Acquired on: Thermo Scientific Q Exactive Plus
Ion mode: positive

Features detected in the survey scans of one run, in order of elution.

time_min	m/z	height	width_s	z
0.68	126.594	5.5e5	3	-
0.68	357.977	5.4e5	3	-
0.69	147.516	4.5e6	3	-
0.69	112.087	4.1e6	3	-
0.69	312.920	4.0e6	3	1
0.69	149.953	3.9e6	5	-
0.69	330.930	3.9e6	3	-
0.69	328.897	3.7e6	3	-
0.69	162.007	3.7e6	3	-
0.69	91.024	3.4e6	3	-
0.69	221.149	3.4e6	5	-
0.69	442.877	3.2e6	3	-
0.69	124.043	3.0e6	3	-
0.69	284.925	2.5e6	3	-
0.69	128.519	2.2e6	3	-
0.69	263.933	2.2e6	3	-
0.69	190.979	2.0e6	5	-
0.69	218.108	1.9e6	5	-
0.69	102.535	1.8e6	3	-
0.69	101.527	1.8e6	3	-
0.69	354.947	1.7e6	2	-
0.69	153.948	1.5e6	3	-
0.69	88.023	1.4e6	4	-
0.69	265.930	1.3e6	3	-
0.69	348.941	1.3e6	3	-
0.69	399.906	1.2e6	3	-
0.69	145.741	1.2e6	5	-
0.69	124.500	1.2e6	3	-
0.69	129.594	1.2e6	7	-
0.69	126.983	1.1e6	3	-
0.69	142.097	1.1e6	4	-
0.69	440.933	1.1e6	3	-
0.69	298.187	1.0e6	4	-
0.69	305.961	1.0e6	3	-
0.69	281.943	9.6e5	3	-
0.69	231.139	9.6e5	4	-
0.69	139.018	9.6e5	2	-
0.69	304.959	9.3e5	4	-
0.69	147.990	8.6e5	3	-
0.69	444.875	8.5e5	3	-
